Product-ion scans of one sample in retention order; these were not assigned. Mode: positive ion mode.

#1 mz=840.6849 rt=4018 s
[780.6906,100]; [781.6874,40]; [795.7097,25]; [197.0071,22]; [655.6299,22]; [779.7017,10]; [823.7657,10]; [793.7010,6]; [656.7335,4]; [777.7832,4]

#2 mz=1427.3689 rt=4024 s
[851.5044,100]; [577.6230,30]; [1410.2194,26]; [1427.3583,13]; [1368.2611,4]

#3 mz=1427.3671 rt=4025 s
[1409.0844,100]; [849.6882,95]; [853.3756,80]; [806.6255,67]; [995.8187,64]; [1147.7816,64]; [831.5455,58]; [575.4857,55]; [1241.3326,53]; [1052.8153,52]

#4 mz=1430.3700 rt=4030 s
[852.6910,100]; [577.6794,53]; [1203.8474,38]; [1298.8118,38]; [1285.4908,31]; [1187.7788,21]; [897.9047,19]

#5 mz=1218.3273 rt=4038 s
[355.0659,100]; [311.0525,85]; [1201.2257,67]; [430.1693,63]; [429.1981,54]; [341.1054,51]; [385.1571,49]; [342.0558,48]; [356.1157,39]; [1170.4048,38]

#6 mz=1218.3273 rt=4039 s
[355.0367,100]; [311.1922,79]; [903.3678,68]; [459.2600,60]; [371.1129,60]; [429.1792,60]; [445.1707,56]; [681.3770,52]; [503.2489,51]; [607.2597,47]

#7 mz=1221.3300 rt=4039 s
[1189.5363,100]; [357.1169,92]; [832.3485,90]; [355.1396,86]; [311.2260,82]; [1172.2537,77]; [756.3220,75]; [683.6135,66]; [534.2180,66]; [1188.2755,63]

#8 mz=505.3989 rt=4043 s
[487.4865,100]; [283.0025,59]; [281.0774,51]; [417.1822,45]; [460.3513,38]; [282.1007,28]; [447.0443,22]; [488.4290,17]; [445.4000,16]; [463.0540,13]

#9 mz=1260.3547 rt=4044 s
[978.0165,100]; [813.0652,71]; [1128.3082,67]; [1244.1158,64]; [1243.3846,63]; [945.9524,62]; [1212.0094,62]; [1200.4689,59]; [1189.4061,50]; [1052.8016,49]

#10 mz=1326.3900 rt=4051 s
[237.0788,100]; [238.0796,34]; [239.0768,26]; [223.0629,11]; [356.9982,7]; [149.0444,6]; [165.1956,6]; [680.6719,6]; [166.0379,6]; [303.7046,6]

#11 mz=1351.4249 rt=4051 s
[1275.3416,100]; [1274.3325,22]; [1053.4305,10]; [545.4865,7]; [837.7885,7]; [1275.9902,7]; [1291.3063,5]; [1335.1172,5]; [1138.5909,5]; [1021.6394,5]

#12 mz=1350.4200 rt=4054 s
[1273.3987,100]; [1332.2190,13]; [1318.5282,11]; [1290.3854,11]; [1151.9807,9]; [1316.5743,8]; [915.6871,7]; [1248.1302,6]; [1301.7505,5]; [1147.6451,5]

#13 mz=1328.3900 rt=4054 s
[1279.4329,100]; [1278.6658,20]; [1277.6404,5]; [1057.2478,3]; [1055.4386,3]

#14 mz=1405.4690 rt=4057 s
[891.9438,100]; [768.6031,89]; [1243.1810,86]; [1368.6373,72]; [1142.1310,62]; [1174.9778,33]; [748.6158,33]; [1164.8734,30]; [1333.4269,29]; [1073.9429,26]

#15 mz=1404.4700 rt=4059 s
[1386.3564,100]; [1356.9193,96]; [1384.3132,63]; [1306.4939,53]; [1343.6163,52]; [699.9772,51]; [1359.3253,50]; [1054.4270,50]; [1293.3995,45]; [1344.3507,45]

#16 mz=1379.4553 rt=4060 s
[642.5884,100]; [1120.5295,81]; [1106.3357,80]; [999.7380,71]; [1107.9187,66]; [1362.1049,63]; [873.6553,50]; [1221.4971,49]; [1318.4247,46]; [994.4918,36]

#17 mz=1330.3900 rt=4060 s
[1297.1523,100]; [237.0787,39]; [1295.5198,22]; [766.9028,20]; [842.2056,20]; [938.3790,20]; [995.0008,19]; [897.8167,19]; [123.8468,18]; [1191.1190,17]

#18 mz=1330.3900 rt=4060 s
[1281.3274,100]; [1279.8744,6]; [1057.3748,3]; [1282.2067,3]

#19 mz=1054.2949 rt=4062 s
[355.0695,100]; [221.0839,81]; [149.0447,77]; [299.0616,75]; [359.0281,61]; [225.0428,60]; [281.0510,60]; [356.0702,46]; [239.0947,40]; [285.0092,37]

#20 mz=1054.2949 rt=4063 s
[355.0694,100]; [221.0840,76]; [299.0615,75]; [149.0447,63]; [281.0509,55]; [359.0282,54]; [225.0426,46]; [285.0095,40]; [341.0176,39]; [239.0943,35]

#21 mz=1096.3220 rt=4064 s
[1078.1326,100]; [1036.1799,76]; [1078.9745,76]; [1034.1757,65]; [837.7490,60]; [1060.4785,56]; [493.4434,56]; [698.9376,52]; [1051.8389,51]; [1020.7625,33]

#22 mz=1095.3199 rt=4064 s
[1078.2819,100]; [1077.1295,65]; [1035.2355,24]; [1063.8719,20]; [1059.0568,18]; [737.7607,18]; [908.5726,14]; [754.7025,12]; [838.9208,12]; [907.8639,12]

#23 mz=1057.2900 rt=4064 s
[149.0447,100]; [221.0840,95]; [355.0695,90]; [299.0615,78]; [356.0700,70]; [225.0426,66]; [281.0509,57]; [359.0284,50]; [357.0673,48]; [300.0621,42]

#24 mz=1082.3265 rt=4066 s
[1065.1443,100]; [725.9934,30]; [996.6616,24]; [825.6361,20]; [1038.4966,18]; [957.8214,18]; [966.0858,16]; [931.5011,15]; [968.1544,13]; [994.9852,13]

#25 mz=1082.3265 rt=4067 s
[1064.3450,100]; [355.0617,68]; [1023.0073,63]; [1039.1450,43]; [1065.3018,42]; [997.9938,34]; [429.2135,33]; [912.2344,33]; [838.0824,27]; [503.3839,26]

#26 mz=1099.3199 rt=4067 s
[1081.1487,100]; [1040.0969,51]; [1037.1171,38]; [895.6838,35]; [924.0400,34]; [1043.8126,33]; [1082.0712,28]; [1041.4048,27]; [1036.1809,26]; [884.8925,24]

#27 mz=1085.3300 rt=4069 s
[1068.1691,100]; [1069.1300,76]; [1025.2714,50]; [837.7456,47]; [1028.5367,39]; [1040.4584,33]; [1000.1663,31]; [365.8422,29]; [508.2141,26]; [447.2691,26]

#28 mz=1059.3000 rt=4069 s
[149.0448,100]; [357.0676,83]; [221.0843,74]; [225.0431,55]; [356.0704,51]; [355.0696,51]; [299.0619,50]; [281.0507,48]; [301.0586,48]; [358.0682,46]

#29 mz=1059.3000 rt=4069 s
[357.0677,100]; [356.0719,67]; [355.0588,65]; [358.0725,62]; [431.1324,50]; [281.0401,41]; [283.0301,40]; [506.1281,38]; [432.0974,36]; [505.1299,33]

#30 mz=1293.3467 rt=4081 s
[237.0788,100]; [238.0793,29]; [223.0647,11]; [1236.7355,10]; [1265.0844,8]; [994.5792,8]; [361.2710,7]; [574.7339,7]; [364.2256,7]; [717.1331,7]

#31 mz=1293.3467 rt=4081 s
[355.1731,100]; [311.0451,98]; [429.1386,77]; [430.2253,69]; [431.0937,65]; [356.1906,54]; [1261.2644,52]; [905.3286,50]; [683.2394,49]; [979.2163,46]

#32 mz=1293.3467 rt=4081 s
[237.0791,100]; [238.0798,17]; [223.0634,7]; [1236.4138,6]; [380.3717,6]; [876.2692,5]; [1206.2130,5]; [330.7589,5]; [1291.8136,5]; [459.3695,5]

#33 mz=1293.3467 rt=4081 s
[311.0306,100]; [429.1458,88]; [978.3396,87]; [355.0781,78]; [341.0359,68]; [371.1376,63]; [607.2029,56]; [904.2925,54]; [430.0298,50]; [459.1633,44]

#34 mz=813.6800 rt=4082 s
[183.9771,100]; [795.7649,24]; [628.5907,15]; [753.6559,5]; [754.6467,4]; [795.0450,3]

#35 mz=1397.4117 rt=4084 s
[1348.3794,100]; [1347.4070,49]; [1104.5623,12]; [920.7163,9]; [459.4691,7]; [1077.5227,5]; [903.8599,5]; [978.7842,5]

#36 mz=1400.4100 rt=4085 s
[1351.4496,100]; [1350.8434,42]; [977.3042,29]; [1126.6561,21]; [1368.4783,18]; [295.1820,14]; [1129.4437,12]; [1052.5861,11]; [905.2528,11]; [1063.9396,11]

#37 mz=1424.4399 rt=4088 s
[1350.4460,100]; [1406.5066,98]; [916.1117,97]; [1361.7781,73]; [849.8264,69]; [1388.4011,59]; [1262.3429,54]; [1222.5715,30]; [602.5020,25]

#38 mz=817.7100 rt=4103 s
[184.0425,100]; [799.8156,18]; [185.0430,13]; [798.7722,9]; [186.0260,3]

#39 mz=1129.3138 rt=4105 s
[221.0841,100]; [149.0448,92]; [355.0697,89]; [225.0427,76]; [299.0617,73]; [359.0284,71]; [281.0511,61]; [341.0177,49]; [239.0946,45]; [285.0096,44]

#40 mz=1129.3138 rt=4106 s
[149.0448,100]; [225.0427,82]; [221.0842,81]; [299.0616,75]; [359.0285,67]; [285.0095,62]; [281.0511,62]; [355.0694,42]; [239.0946,42]; [341.0178,37]

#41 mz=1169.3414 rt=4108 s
[1109.1877,100]; [1151.1837,90]; [1133.0510,62]; [1152.2642,60]; [1107.2365,43]; [399.3416,34]; [1106.0774,33]; [1134.2766,32]; [864.7877,32]; [1075.2407,32]

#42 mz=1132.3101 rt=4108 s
[149.0449,100]; [221.0841,92]; [225.0426,85]; [355.0695,79]; [357.0674,77]; [359.0295,62]; [299.0617,62]; [361.0254,56]; [281.0508,52]; [239.0946,49]

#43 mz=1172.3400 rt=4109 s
[1113.2521,100]; [355.1908,67]; [1114.1697,47]; [1094.2252,43]; [982.2493,38]; [521.6950,36]; [1153.9727,33]; [1033.1272,31]; [1084.3145,30]; [1154.9685,29]

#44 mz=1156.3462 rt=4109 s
[1140.2886,100]; [1139.0989,79]; [1122.2013,60]; [355.1599,58]; [1112.1384,42]; [898.5042,41]; [503.1552,40]; [429.1761,35]; [430.2889,32]; [1112.9498,30]

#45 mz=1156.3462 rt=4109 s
[1138.1088,100]; [355.1055,82]; [1121.1816,60]; [429.1924,55]; [503.2319,54]; [1111.3267,54]; [1091.0062,43]; [1110.1385,39]; [1056.9292,38]; [1096.9205,33]

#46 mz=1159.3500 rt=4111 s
[1141.0857,100]; [355.1751,55]; [429.8914,47]; [357.2563,41]; [1029.6731,28]; [1126.4736,25]; [1124.0155,24]; [1026.9835,23]; [1141.9867,23]; [1114.3881,23]

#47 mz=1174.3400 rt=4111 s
[356.2951,100]; [1130.3275,79]; [1133.0573,77]; [1125.3077,71]; [988.6650,69]; [1035.9351,67]; [1093.2609,66]; [294.9685,64]; [996.0083,62]; [1156.4185,58]

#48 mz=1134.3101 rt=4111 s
[149.0448,100]; [221.0841,80]; [357.0680,72]; [225.0429,59]; [301.0589,52]; [361.0249,52]; [299.0617,46]; [223.0807,44]; [356.0702,43]; [355.0694,43]

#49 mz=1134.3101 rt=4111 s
[431.0912,100]; [357.0596,87]; [432.0935,73]; [433.0816,57]; [356.0545,52]; [430.0994,50]; [355.0569,47]; [358.0669,45]; [429.0596,38]; [343.0070,34]

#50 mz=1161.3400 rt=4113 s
[1143.1437,100]; [1144.1493,44]; [1101.5303,36]; [554.3933,32]; [1126.3661,29]; [1100.2498,25]; [521.3981,23]; [506.3041,23]; [1116.2118,22]; [429.1666,20]

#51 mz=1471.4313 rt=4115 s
[1423.5741,100]; [1422.8574,39]; [1201.4762,10]; [599.6241,9]; [757.4575,6]; [876.2383,5]; [894.9824,5]; [720.5879,5]; [905.3816,5]; [853.7291,4]

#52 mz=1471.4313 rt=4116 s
[1422.5303,100]; [1421.1658,12]; [1200.5889,10]; [1424.5017,6]; [1126.4901,4]; [1439.4464,4]; [371.0921,4]; [1199.5187,4]; [1420.1772,4]; [1441.2734,2]

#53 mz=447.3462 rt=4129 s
[289.0492,100]; [141.0477,67]; [307.1394,28]; [85.1125,15]; [148.9967,4]; [431.1418,3]

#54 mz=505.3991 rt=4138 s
[487.4962,100]; [283.1149,35]; [460.4078,31]; [281.0626,30]; [447.1631,30]; [417.1685,23]; [488.3904,23]; [282.0360,21]; [445.3925,17]; [469.4655,13]

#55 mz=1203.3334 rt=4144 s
[221.0842,100]; [299.0618,92]; [149.0448,89]; [355.0698,85]; [225.0428,83]; [359.0285,79]; [281.0512,67]; [341.0179,47]; [285.0096,46]; [239.0947,46]

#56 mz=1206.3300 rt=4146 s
[430.0624,100]; [431.1219,85]; [429.1091,70]; [281.0244,64]; [357.1464,63]; [356.0582,63]; [355.1798,56]; [433.1328,55]; [432.0498,54]; [505.2008,49]

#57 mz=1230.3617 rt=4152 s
[429.1680,100]; [355.1143,52]; [668.5446,51]; [1184.3120,44]; [1069.2362,40]; [1094.0652,37]; [1126.1809,34]; [1087.3219,34]; [1116.8043,31]; [314.2941,30]

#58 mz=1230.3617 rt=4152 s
[909.1859,100]; [429.0982,99]; [1212.0923,77]; [1167.2990,70]; [878.6329,69]; [1185.2628,55]; [1098.0060,36]; [982.0748,35]; [325.0732,30]; [747.7614,28]

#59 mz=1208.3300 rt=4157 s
[431.1409,100]; [505.2190,91]; [430.1933,80]; [357.1600,75]; [429.1835,63]; [432.1441,62]; [1175.2284,56]; [433.1704,55]; [281.1215,47]; [506.2134,44]

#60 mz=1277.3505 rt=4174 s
[355.0349,100]; [429.1145,92]; [341.0251,48]; [281.0381,45]; [503.1788,41]; [431.1165,39]; [356.0368,38]; [504.1498,37]; [430.1318,34]; [357.1300,30]

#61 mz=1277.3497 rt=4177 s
[355.1169,100]; [429.0321,88]; [503.0901,57]; [430.0765,54]; [356.0508,51]; [281.0046,41]; [504.1903,36]; [340.9991,33]; [325.0761,16]; [342.0026,12]

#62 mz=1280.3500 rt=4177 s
[355.0498,100]; [430.1213,79]; [429.2621,72]; [357.0633,71]; [356.0559,70]; [505.2257,63]; [431.2198,61]; [281.0445,52]; [341.0221,51]; [282.0594,35]

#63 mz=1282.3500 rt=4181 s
[357.0582,100]; [356.0299,82]; [431.0427,73]; [355.0864,56]; [432.1082,52]; [358.1217,43]; [506.1546,41]; [1249.2327,37]; [433.0886,36]; [504.2332,35]

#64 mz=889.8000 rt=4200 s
[872.8613,100]; [590.5992,34]; [603.5604,33]; [589.5696,32]; [591.6016,30]; [592.6086,27]; [604.6816,25]; [602.5745,23]; [872.0740,18]; [588.6460,15]

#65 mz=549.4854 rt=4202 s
[549.4801,100]; [237.1626,21]; [265.2114,18]; [239.1603,14]; [211.1364,9]; [313.2241,8]; [219.1408,6]; [135.0722,5]; [247.1886,5]; [137.0460,4]

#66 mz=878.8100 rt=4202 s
[621.5421,100]; [622.5409,97]; [573.5474,52]; [578.5599,37]; [574.5310,37]; [861.8765,27]; [577.5663,25]; [579.5429,23]; [606.6982,18]; [607.6073,15]

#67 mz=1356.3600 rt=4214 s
[357.2091,100]; [431.1155,51]; [343.1920,47]; [281.0984,45]; [1296.2979,33]; [1169.3425,30]; [525.7424,27]; [372.1525,22]; [429.1834,18]; [1339.4874,17]

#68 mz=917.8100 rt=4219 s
[618.5548,100]; [900.8586,71]; [617.5354,50]; [882.8417,44]; [620.5671,28]; [604.6409,27]; [602.5788,26]; [899.7574,14]; [601.5999,14]; [619.5535,13]

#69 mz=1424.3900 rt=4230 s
[355.1885,100]; [429.1873,80]; [341.0440,57]; [415.1119,20]; [503.2890,14]; [1407.4943,12]; [537.8654,4]; [1307.3409,4]; [428.2615,3]; [650.7789,3]

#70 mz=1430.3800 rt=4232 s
[1254.6285,100]; [728.9590,95]; [878.3734,92]; [433.1273,61]; [360.1430,53]; [1349.4076,44]; [340.9241,28]; [342.9362,23]; [431.2592,23]; [430.0206,16]

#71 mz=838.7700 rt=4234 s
[565.5323,100]; [564.5840,88]; [579.5598,44]; [578.5790,40]; [538.5667,40]; [539.5351,36]; [563.5683,25]; [553.5396,24]; [552.5491,23]; [551.5599,22]

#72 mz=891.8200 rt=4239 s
[874.8463,100]; [591.5870,98]; [592.5955,90]; [604.5758,51]; [590.5896,51]; [605.5876,40]; [603.5756,38]; [593.5797,33]; [606.5730,31]; [594.5952,25]

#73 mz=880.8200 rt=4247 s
[580.5926,100]; [579.5831,86]; [606.5861,61]; [581.5905,59]; [599.5818,55]; [607.6047,51]; [578.6196,46]; [863.8833,41]; [625.5582,40]; [605.6199,39]

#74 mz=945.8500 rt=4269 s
[927.8811,100]; [928.9786,57]; [646.8392,32]; [618.6937,31]; [603.7266,30]; [604.6819,28]; [909.9501,27]; [886.8624,26]; [663.6063,25]; [885.6417,21]

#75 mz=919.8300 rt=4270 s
[620.5975,100]; [902.9382,84]; [618.6497,70]; [619.6484,61]; [884.8911,51]; [901.9211,43]; [604.6630,35]; [606.5925,35]; [603.7268,31]; [617.7087,23]

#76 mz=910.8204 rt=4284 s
[654.6180,100]; [184.0711,33]; [447.0945,27]; [662.1005,27]; [109.1003,27]; [394.9001,26]; [164.8872,26]; [646.3973,26]; [364.8501,25]; [395.0139,25]

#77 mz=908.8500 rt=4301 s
[607.6415,100]; [608.6284,86]; [606.6588,75]; [609.6466,65]; [627.6201,49]; [605.6823,45]; [625.5691,36]; [891.9202,29]; [604.6960,13]; [579.6313,9]

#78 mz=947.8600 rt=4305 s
[929.8243,100]; [648.5920,75]; [606.6076,57]; [619.6355,55]; [620.6200,52]; [663.6530,49]; [930.7537,47]; [632.6338,44]; [662.5232,39]; [912.8832,33]

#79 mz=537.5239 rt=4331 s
[520.0175,100]; [281.1740,38]; [504.0689,27]; [225.1801,13]; [282.0502,13]; [297.3120,9]; [521.0111,9]; [155.0938,8]; [141.0399,8]; [169.2096,7]

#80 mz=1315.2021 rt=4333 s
[1298.4327,100]; [983.2385,21]; [1131.3268,21]; [1297.5714,19]; [1114.8289,19]; [1280.2286,16]; [1256.3994,15]; [1299.5371,15]; [707.5914,13]; [1175.9974,12]

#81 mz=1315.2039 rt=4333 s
[1297.2506,100]; [1298.1848,68]; [1269.2764,38]; [1255.4122,33]; [1204.2417,26]; [1234.5135,25]; [963.4307,23]; [960.3417,23]; [1049.1296,21]; [1121.0883,21]

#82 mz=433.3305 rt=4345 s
[289.0941,100]; [275.0745,92]; [141.0758,64]; [127.0805,52]; [320.9132,37]; [85.0995,37]; [322.8897,26]; [293.1732,25]; [307.1622,23]; [148.9555,18]

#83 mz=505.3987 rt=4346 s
[487.4554,100]; [469.4196,16]; [488.4479,15]; [445.3918,15]; [283.0827,14]; [281.2161,13]; [460.3682,12]; [497.0698,11]; [447.3919,9]; [417.0652,9]

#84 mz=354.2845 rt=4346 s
[103.0620,100]; [175.0732,67]; [337.2552,30]; [336.3752,7]

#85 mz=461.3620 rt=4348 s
[289.0968,100]; [303.1016,78]; [141.0894,65]; [155.0997,47]; [307.1811,39]; [99.0948,36]; [321.2160,28]; [85.0968,24]; [443.2633,21]; [148.9880,10]

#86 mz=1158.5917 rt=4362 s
[369.3094,100]; [370.3427,43]; [903.7992,7]; [756.2849,6]; [577.5404,5]; [503.1837,5]; [857.7555,5]; [281.1357,4]; [575.6098,4]; [877.8458,4]

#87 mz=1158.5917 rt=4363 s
[369.2681,100]; [755.2434,6]; [503.1717,5]; [858.9036,4]; [281.0767,4]; [1141.0599,3]; [429.1716,3]; [1140.1449,2]; [369.9705,2]; [577.6731,2]

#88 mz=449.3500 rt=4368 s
[291.1357,100]; [290.1374,96]; [141.0288,77]; [142.0723,60]; [431.3897,59]; [289.0675,36]; [309.2067,34]; [308.1978,27]; [85.1054,26]; [99.0521,20]

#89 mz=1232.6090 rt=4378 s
[369.3525,100]; [1215.4469,49]; [1216.4662,30]; [370.3289,27]; [981.5475,9]; [1172.2915,7]; [830.3284,6]; [1118.0649,6]; [989.8385,5]; [1171.5692,5]

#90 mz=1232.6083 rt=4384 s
[369.4560,100]; [1214.3922,48]; [1215.3905,37]; [355.1281,13]; [980.9329,11]; [1175.2683,9]; [1196.4388,9]; [1172.4668,9]; [1203.7970,8]; [1145.1979,8]

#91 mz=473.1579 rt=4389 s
[237.0266,100]; [417.2231,16]; [455.3175,13]; [454.3491,4]; [194.9431,4]; [413.1504,3]; [456.3226,2]

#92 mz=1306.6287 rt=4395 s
[369.4127,100]; [1289.5079,68]; [370.3707,45]; [1290.4521,32]; [1247.4104,16]; [1246.7272,11]; [1271.7391,10]; [904.3210,10]; [1259.3328,7]; [1261.4397,6]

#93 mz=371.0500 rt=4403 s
[355.0941,100]; [329.0104,51]; [259.1468,27]; [353.1486,15]; [194.9903,11]; [128.9933,9]; [241.1347,9]; [147.0175,8]; [295.0144,7]; [352.2890,6]

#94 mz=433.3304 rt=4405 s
[289.0679,100]; [275.0741,98]; [141.0508,68]; [127.0630,59]; [85.0784,40]; [320.8985,37]; [293.1081,33]; [322.9004,28]; [307.1326,27]; [415.3551,19]

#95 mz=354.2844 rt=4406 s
[103.0701,100]; [175.0757,63]; [337.2334,27]

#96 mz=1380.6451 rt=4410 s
[1363.5494,100]; [1345.5966,80]; [1351.7764,33]; [448.3438,26]; [1323.3311,23]; [1367.6398,16]; [1187.4305,15]; [945.9272,14]; [1127.4865,14]; [1318.0905,12]

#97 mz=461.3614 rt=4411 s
[289.0904,100]; [303.0539,74]; [141.0471,69]; [155.1023,57]; [307.1521,40]; [99.0690,37]; [321.1632,33]; [443.3153,22]; [148.9638,13]; [83.1142,7]

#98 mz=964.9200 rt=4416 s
[691.6875,100]; [578.5772,77]; [690.6838,71]; [665.6939,61]; [579.5463,57]; [664.7444,53]; [663.7272,39]; [577.5789,31]; [947.9050,30]; [689.8006,21]

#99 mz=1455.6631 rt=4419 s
[1438.6940,100]; [1398.2819,55]; [1396.3918,36]; [1244.3933,35]; [1410.9845,31]; [1439.7053,27]; [1385.1896,26]; [1242.4298,23]; [1412.5875,19]; [1076.1177,17]

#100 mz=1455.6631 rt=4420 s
[1437.3906,100]; [1118.2638,25]; [1440.5006,23]; [1412.9462,23]; [1438.7451,22]; [1017.1200,21]; [1401.5530,21]; [726.9667,20]; [1203.4836,20]; [1418.6954,20]

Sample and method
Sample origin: Mus musculus
Mass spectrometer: LTQ Orbitrap Velos
Preparation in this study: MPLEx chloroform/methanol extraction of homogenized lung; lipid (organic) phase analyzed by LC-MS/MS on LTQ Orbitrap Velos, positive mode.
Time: 1 days
Method: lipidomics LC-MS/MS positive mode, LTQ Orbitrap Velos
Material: lung
Project: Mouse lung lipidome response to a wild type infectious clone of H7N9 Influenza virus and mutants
